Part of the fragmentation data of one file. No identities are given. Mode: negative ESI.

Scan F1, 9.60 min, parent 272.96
mz,intensity
114.99,5
158.92,100
198.96,2
228.88,28

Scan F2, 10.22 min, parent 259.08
mz,intensity
196.06,6
213.04,100
231.03,18

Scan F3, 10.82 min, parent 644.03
mz,intensity
282.13,3
300.10,3
393.37,2
418.01,30
441.02,8
460.15,14
465.23,6
494.25,2
511.13,39
529.08,4
532.09,5
565.14,6
583.15,2
601.04,100

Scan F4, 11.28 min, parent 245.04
mz,intensity
152.93,100
171.03,8

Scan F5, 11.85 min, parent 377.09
mz,intensity
215.11,10
341.13,100

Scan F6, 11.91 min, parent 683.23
mz,intensity
341.13,100

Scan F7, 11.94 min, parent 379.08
mz,intensity
217.04,9
341.23,100
343.25,8

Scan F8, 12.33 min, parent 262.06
mz,intensity
95.93,20
127.95,9
138.08,3
141.95,46
156.05,3
158.06,95
172.00,5
187.96,3
200.07,13
202.02,100
217.93,22
219.00,9
243.94,8

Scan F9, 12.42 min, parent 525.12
mz,intensity
158.03,3
182.83,2
202.05,8
262.03,100
465.13,2

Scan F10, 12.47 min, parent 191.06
mz,intensity
70.99,3
81.05,3
84.88,99
86.96,15
92.99,54
109.00,21
110.86,37
127.00,100
128.86,3
153.05,6
155.03,10
171.01,32
173.06,83
191.01,6

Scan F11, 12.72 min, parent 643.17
mz,intensity
303.12,12
321.07,7
479.22,21
497.15,15
539.27,35
625.12,100

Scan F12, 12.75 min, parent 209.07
mz,intensity
84.87,10
86.88,14
97.00,3
98.94,5
110.95,13
115.02,3
129.01,100
140.99,9
158.94,49
190.95,5

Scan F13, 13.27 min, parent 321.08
mz,intensity
175.04,37
303.02,100

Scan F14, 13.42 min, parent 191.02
mz,intensity
110.89,100
128.93,2
172.98,20

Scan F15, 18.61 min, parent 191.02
mz,intensity
111.00,100
128.91,3
172.97,21

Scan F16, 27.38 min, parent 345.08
mz,intensity
137.03,5
165.01,3
299.11,100

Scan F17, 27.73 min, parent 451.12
mz,intensity
161.02,3
245.16,3
289.06,100
298.98,3

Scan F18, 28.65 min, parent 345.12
mz,intensity
100.95,5
102.96,14
106.00,3
112.98,9
118.97,12
120.96,23
138.91,4
142.98,8
160.96,4
165.08,100
178.91,8
182.97,4
224.87,3
299.08,3

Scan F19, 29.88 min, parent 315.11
mz,intensity
122.96,7
153.02,100

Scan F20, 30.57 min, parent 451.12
mz,intensity
161.04,3
245.14,2
289.10,100
299.07,4

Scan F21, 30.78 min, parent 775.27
mz,intensity
289.17,2
323.16,100
451.23,13

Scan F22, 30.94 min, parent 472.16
mz,intensity
300.20,49
343.09,24
385.24,7
404.23,100
411.20,10
429.17,20
454.19,17

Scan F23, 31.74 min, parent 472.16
mz,intensity
300.14,39
343.11,22
385.24,8
386.30,3
404.25,100
411.17,9
428.26,2
429.32,18
454.18,17

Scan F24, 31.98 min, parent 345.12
mz,intensity
299.18,100

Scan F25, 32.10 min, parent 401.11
mz,intensity
249.15,5
267.06,100
383.17,2

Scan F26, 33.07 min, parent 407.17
mz,intensity
203.07,100
388.24,3
389.25,3

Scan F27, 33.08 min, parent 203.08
mz,intensity
115.96,32
142.11,14
159.04,100
186.07,9

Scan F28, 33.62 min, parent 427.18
mz,intensity
381.19,100

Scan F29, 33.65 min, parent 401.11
mz,intensity
249.10,21
267.08,100
383.18,5

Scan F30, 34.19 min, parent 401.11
mz,intensity
249.05,20
267.09,100
281.19,3
383.21,5

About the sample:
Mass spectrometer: LTQ-FT
